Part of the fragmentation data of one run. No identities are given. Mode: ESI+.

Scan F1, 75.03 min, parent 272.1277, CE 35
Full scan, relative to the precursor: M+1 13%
	134.9358: 4
	172.9823: 2
	201.0228: 100
	202.9814: 3
	253.9500: 2

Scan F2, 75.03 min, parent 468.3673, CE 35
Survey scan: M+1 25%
	145.0375: 47
	147.0980: 20
	159.1183: 23
	165.1040: 23
	173.0906: 19
	175.1816: 20
	177.1167: 26
	183.0108: 10
	187.1478: 11
	191.1775: 25
	201.2556: 13
	205.2431: 11
	207.0279: 12
	215.1862: 20
	229.2284: 11
	245.1696: 14
	247.1961: 64
	251.0103: 15
	271.1808: 100
	289.3379: 28
	293.1945: 21
	331.2160: 13
	349.2166: 18
	391.3176: 26
	410.2520: 13
	435.3399: 10
	438.7392: 13
	450.2966: 20

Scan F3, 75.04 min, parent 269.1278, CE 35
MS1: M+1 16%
	172.0769: 5
	175.0919: 1
	196.1201: 3
	198.0079: 2
	199.0353: 2
	200.0664: 1
	209.1131: 3
	213.1483: 6
	224.0658: 59
	226.1787: 22
	227.0774: 4
	233.2610: 1
	237.1769: 15
	241.1528: 100
	251.1975: 27
	252.1796: 27
	253.0884: 1
	254.1994: 23

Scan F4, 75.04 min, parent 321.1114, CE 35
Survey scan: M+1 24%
	130.9483: 7
	134.9842: 7
	148.9679: 34
	161.0419: 100
	173.0092: 2
	184.9739: 3
	199.1378: 9
	261.1150: 2
	263.1617: 15
	275.1755: 1
	279.1032: 2
	289.2263: 1
	291.1654: 37
	293.2159: 2
	303.0618: 5
	306.2757: 4

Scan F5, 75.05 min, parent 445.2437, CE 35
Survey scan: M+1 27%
	259.2072: 1
	323.2456: 1
	332.2048: 100
	399.2899: 1
	427.0366: 5

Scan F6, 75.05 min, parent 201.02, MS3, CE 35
	114.9987: 11
	116.9655: 2
	126.8421: 1
	130.9398: 2
	143.0098: 77
	159.1296: 23
	160.9596: 1
	171.0107: 100
	173.0356: 45
	184.0717: 1

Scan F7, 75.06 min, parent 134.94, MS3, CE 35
	74.1588: 54
	76.9293: 100

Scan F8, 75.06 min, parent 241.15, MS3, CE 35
	155.9580: 1
	166.2442: 1
	170.0135: 2
	173.9392: 2
	182.2828: 2
	196.1963: 8
	198.2724: 5
	199.1959: 2
	200.1784: 3
	211.2679: 3
	212.1941: 11
	213.1203: 31
	224.1750: 100
	226.1702: 90
	239.1033: 1

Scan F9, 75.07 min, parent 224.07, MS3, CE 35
	129.7921: 2
	154.5885: 2
	155.3383: 2
	159.7052: 3
	164.8193: 6
	168.0177: 8
	168.9966: 5
	170.1951: 13
	179.1015: 10
	181.1514: 24
	182.0896: 15
	183.9121: 4
	196.1784: 97
	197.2200: 4
	206.1667: 18
	207.1261: 26
	207.9590: 8
	209.0214: 100

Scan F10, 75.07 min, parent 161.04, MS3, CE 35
	130.8471: 100

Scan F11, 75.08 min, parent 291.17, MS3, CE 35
	107.8983: 2
	159.1024: 3
	160.0845: 8
	205.1927: 12
	215.1581: 4
	233.0919: 64
	234.2235: 4
	235.3220: 6
	261.2040: 87
	263.1677: 100
	273.2262: 22
	276.1664: 5

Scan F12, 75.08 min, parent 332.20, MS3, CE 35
	111.9376: 2
	128.1174: 3
	187.0317: 10
	192.2719: 8
	200.9410: 5
	229.1346: 6
	231.1183: 2
	314.1660: 100

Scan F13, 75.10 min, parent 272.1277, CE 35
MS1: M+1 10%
	134.9248: 4
	173.0706: 2
	201.0109: 100
	202.9926: 3
	254.2739: 1

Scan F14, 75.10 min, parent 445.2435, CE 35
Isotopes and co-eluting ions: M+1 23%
	332.2063: 100
	427.2392: 2

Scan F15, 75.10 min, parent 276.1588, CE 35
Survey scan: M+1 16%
	134.9655: 68
	144.9657: 1
	154.1154: 1
	160.9703: 16
	175.0024: 13
	177.1650: 3
	177.9369: 1
	185.0262: 1
	203.0791: 100
	258.0852: 1

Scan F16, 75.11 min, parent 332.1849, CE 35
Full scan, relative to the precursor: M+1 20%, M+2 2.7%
	111.8972: 6
	113.0432: 2
	127.9852: 7
	129.0708: 3
	187.1282: 6
	188.0208: 5
	192.1273: 3
	193.1170: 5
	202.0986: 2
	204.9951: 1
	229.1894: 4
	230.1677: 3
	248.0430: 1
	303.2107: 2
	314.2653: 46
	315.2134: 100

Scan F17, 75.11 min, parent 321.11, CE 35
	130.9629: 8
	135.0115: 8
	149.0612: 36
	160.9786: 100
	172.9653: 2
	185.0625: 4
	199.1564: 8
	261.0463: 2
	263.1796: 18
	276.1064: 2
	291.0667: 33
	292.1018: 2
	293.2626: 2
	303.1740: 4
	306.2609: 2

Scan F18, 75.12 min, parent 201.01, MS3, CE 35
	114.8916: 18
	116.8885: 2
	143.0193: 61
	159.0729: 18
	171.0248: 100
	172.9571: 48

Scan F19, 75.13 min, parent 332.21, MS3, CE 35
	112.0173: 4
	128.0614: 4
	186.9801: 5
	192.0240: 2
	201.0241: 1
	210.2620: 1
	229.1170: 5
	302.1356: 1
	314.2748: 100

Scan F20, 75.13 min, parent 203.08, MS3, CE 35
	134.9113: 100
	143.0565: 2
	145.0494: 4
	161.0520: 14
	173.0414: 17
	175.0199: 34
	185.0235: 13

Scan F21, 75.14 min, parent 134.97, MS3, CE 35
	78.8470: 100

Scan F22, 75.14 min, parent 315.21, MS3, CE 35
	111.9168: 54
	127.8224: 27
	129.1070: 26
	185.3405: 18
	186.9834: 25
	188.0772: 100
	192.1421: 16
	193.0756: 35
	199.9096: 13
	202.9995: 3
	229.2402: 8
	230.1129: 24
	232.1794: 18
	257.1379: 5

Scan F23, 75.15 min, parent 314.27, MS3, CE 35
	109.5949: 2
	111.9336: 8
	128.0657: 63
	129.2045: 5
	138.2226: 4
	140.0970: 1
	185.1873: 7
	187.0530: 100
	189.2960: 3
	192.1159: 49
	193.3837: 10
	200.5642: 7
	201.2045: 3
	211.1002: 3
	229.1483: 64
	230.1338: 12
	231.0960: 9
	272.3846: 3

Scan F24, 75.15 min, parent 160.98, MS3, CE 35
	131.0410: 100

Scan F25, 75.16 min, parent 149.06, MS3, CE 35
	91.0713: 30
	92.9574: 20
	118.9347: 100

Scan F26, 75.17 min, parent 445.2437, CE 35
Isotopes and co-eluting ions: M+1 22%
	332.2188: 100
	427.1819: 1

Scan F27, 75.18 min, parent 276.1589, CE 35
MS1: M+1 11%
	134.9483: 66
	145.0419: 1
	161.0318: 16
	173.0287: 2
	175.0156: 6
	177.0184: 3
	185.0952: 2
	203.0789: 100
	258.1283: 3

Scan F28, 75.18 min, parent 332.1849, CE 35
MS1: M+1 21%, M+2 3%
	111.9391: 11
	113.0458: 2
	128.0998: 7
	129.0661: 1
	187.1448: 7
	188.0462: 3
	192.1159: 6
	193.2402: 4
	201.0636: 3
	205.0754: 2
	229.1339: 8
	230.0537: 3
	314.2468: 100
	315.2245: 77

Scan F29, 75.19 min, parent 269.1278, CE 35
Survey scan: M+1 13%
	172.1551: 4
	173.1411: 1
	174.0974: 1
	175.2202: 1
	183.1072: 2
	196.1395: 3
	199.1749: 2
	200.1657: 1
	211.1654: 1
	212.0884: 2
	213.1337: 7
	223.1222: 3
	224.2045: 59
	226.1008: 22
	227.1581: 3
	233.1569: 2
	234.2830: 1
	237.0204: 18
	241.1390: 100
	251.2016: 28
	252.1831: 40
	253.1827: 1
	254.2106: 27

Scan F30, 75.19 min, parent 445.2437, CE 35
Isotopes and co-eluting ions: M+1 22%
	157.1402: 2
	267.1544: 1
	271.2722: 2
	332.2348: 59
	333.3136: 100
	353.4311: 3
	399.1794: 2
	400.3727: 2
	404.7885: 1
	428.1788: 6
	431.2440: 1

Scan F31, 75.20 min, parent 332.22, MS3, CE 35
	111.9560: 10
	128.0325: 6
	187.1107: 10
	192.1706: 6
	201.1715: 3
	205.1389: 2
	229.0440: 5
	231.0379: 1
	246.9309: 2
	302.6277: 1
	314.2960: 100

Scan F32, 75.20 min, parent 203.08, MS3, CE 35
	122.1533: 2
	134.9998: 100
	145.0549: 30
	155.1212: 1
	161.0875: 19
	173.0831: 41
	174.9623: 36
	185.0697: 15

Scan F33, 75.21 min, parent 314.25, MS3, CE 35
	110.0044: 8
	111.7930: 26
	112.4935: 16
	128.0499: 93
	157.0631: 8
	185.9930: 8
	186.9614: 100
	187.9331: 10
	189.1044: 5
	192.1765: 31
	193.2024: 33
	199.9164: 6
	201.1759: 8
	202.3045: 2
	213.1102: 2
	213.9436: 3
	224.1519: 12
	229.0703: 35
	230.1412: 13
	231.0343: 30
	232.3155: 8
	296.6274: 15

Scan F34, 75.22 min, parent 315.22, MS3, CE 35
	110.2172: 3
	112.0201: 34
	113.0338: 6
	128.1185: 63
	129.0751: 45
	158.0789: 8
	169.2597: 2
	176.1858: 2
	182.0837: 2
	185.1683: 3
	187.0781: 68
	188.1451: 100
	192.1176: 40
	193.1891: 78
	199.2170: 6
	200.1735: 9
	201.4248: 6
	202.1921: 4
	210.9039: 4
	212.2188: 10
	213.3203: 2
	214.3084: 3
	229.1591: 47
	230.2436: 90
	231.1403: 10
	232.2419: 4
	244.1007: 3
	270.3940: 2

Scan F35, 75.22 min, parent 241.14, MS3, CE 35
	156.9963: 1
	159.0985: 2
	172.0864: 1
	185.3642: 10
	195.0349: 3
	196.2679: 11
	198.1777: 6
	199.2486: 7
	200.2304: 1
	206.0819: 1
	212.0533: 17
	213.2855: 14
	223.0756: 4
	224.1940: 100
	226.1684: 89

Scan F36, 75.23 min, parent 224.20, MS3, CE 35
	155.2530: 22
	166.0892: 3
	168.2009: 2
	179.0358: 24
	180.9829: 16
	194.1426: 2
	196.0960: 98
	196.7201: 1
	206.1947: 48
	207.2452: 12
	209.0856: 100
	209.9430: 6

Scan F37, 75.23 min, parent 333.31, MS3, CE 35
	111.8334: 1
	113.0066: 5
	161.0664: 2
	162.1270: 2
	188.1577: 2
	193.2996: 2
	315.2018: 100

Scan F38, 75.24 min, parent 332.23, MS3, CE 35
	111.7803: 12
	185.0640: 9
	187.0687: 3
	314.3228: 100

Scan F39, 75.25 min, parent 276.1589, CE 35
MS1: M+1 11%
	134.9901: 76
	145.0352: 2
	161.0166: 17
	173.0649: 2
	174.9718: 8
	177.1327: 2
	185.0646: 2
	203.0191: 100
	258.1134: 2

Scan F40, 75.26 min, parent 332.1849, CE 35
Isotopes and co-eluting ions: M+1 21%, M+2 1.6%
	111.9957: 11
	112.9704: 2
	128.0654: 6
	187.0372: 10
	188.0516: 3
	192.0549: 7
	193.0464: 3
	201.0526: 3
	202.1683: 1
	205.0602: 2
	229.0904: 7
	230.0479: 3
	231.1006: 1
	247.0750: 1
	314.2096: 100
	315.2035: 61

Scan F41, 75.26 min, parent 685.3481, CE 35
	347.4305: 2
	354.2026: 100
	505.2889: 1
	513.2864: 1
	531.4633: 1
	535.2556: 2
	571.8796: 9
	572.5197: 3
	625.6166: 3
	667.4052: 8

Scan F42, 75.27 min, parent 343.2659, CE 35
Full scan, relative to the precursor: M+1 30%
	219.1484: 1
	258.1595: 3
	307.2637: 4
	311.2373: 2
	315.2453: 1
	325.2340: 100

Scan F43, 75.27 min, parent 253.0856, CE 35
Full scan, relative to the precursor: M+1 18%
	113.0022: 4
	129.0335: 7
	130.0603: 12
	131.0608: 5
	150.9796: 99
	151.9390: 45
	153.0681: 6
	155.1395: 10
	167.9894: 8
	178.9856: 10
	181.0142: 5
	182.1829: 3
	185.0665: 4
	194.1626: 5
	205.9838: 5
	207.2039: 4
	208.1028: 3
	210.0303: 3
	211.0607: 18
	212.1764: 5
	216.9994: 10
	218.2368: 25
	225.1110: 37
	226.1645: 19
	235.0444: 10
	236.1752: 100
	238.0821: 20
	239.1674: 21

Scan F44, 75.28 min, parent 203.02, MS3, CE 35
	130.6769: 1
	134.8917: 100
	142.9676: 1
	144.8380: 14
	161.0815: 4
	172.9250: 36
	174.9933: 37
	185.1180: 8

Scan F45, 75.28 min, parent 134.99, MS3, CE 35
	76.9762: 100
	79.0460: 34

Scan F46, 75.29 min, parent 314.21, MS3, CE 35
	156.6884: 100
	158.0591: 63
	186.8697: 61
	278.4264: 16

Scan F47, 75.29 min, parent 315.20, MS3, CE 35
	111.8830: 47
	113.0321: 11
	128.1239: 73
	129.0651: 28
	139.9688: 2
	143.0383: 3
	147.9697: 6
	158.0470: 3
	170.9595: 5
	184.9156: 10
	187.0098: 100
	188.1364: 76
	192.1334: 57
	193.1716: 89
	199.0334: 2
	201.8853: 10
	212.1776: 5
	213.9563: 22
	219.2232: 4
	229.0688: 30
	230.1200: 66
	231.2981: 6
	232.1191: 27
	233.0229: 11
	273.9479: 2
	285.4014: 6
	287.2389: 3
	297.2022: 4

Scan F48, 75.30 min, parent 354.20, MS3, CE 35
	226.9119: 100

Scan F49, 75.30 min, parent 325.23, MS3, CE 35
	108.0832: 2
	123.1051: 2
	124.9910: 3
	128.8628: 3
	131.1090: 2
	137.1105: 8
	143.0231: 2
	165.0519: 4
	169.2144: 7
	171.0257: 4
	173.1039: 2
	177.0550: 5
	183.1440: 3
	184.8500: 6
	195.2562: 5
	197.0536: 8
	211.1913: 9
	213.0840: 2
	225.2485: 9
	228.9988: 4
	239.4248: 3
	247.2973: 32
	248.3445: 3
	250.9786: 3
	267.3456: 3
	283.2571: 3
	297.1302: 6
	307.2800: 100

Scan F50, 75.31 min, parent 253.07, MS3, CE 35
	90.8107: 86
	232.5563: 100

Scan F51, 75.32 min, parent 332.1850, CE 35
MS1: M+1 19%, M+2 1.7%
	111.9637: 7
	128.0595: 5
	161.0634: 1
	187.1047: 10
	192.0795: 5
	201.0526: 3
	204.9709: 2
	229.0549: 7
	231.0679: 1
	314.2428: 100

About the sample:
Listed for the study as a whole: food metagenome, blank sample
Mass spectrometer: LTQ-FT (Thermo Fisher Scientific)
This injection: food: Pork sausage Vienna; organism: food metagenome
Title: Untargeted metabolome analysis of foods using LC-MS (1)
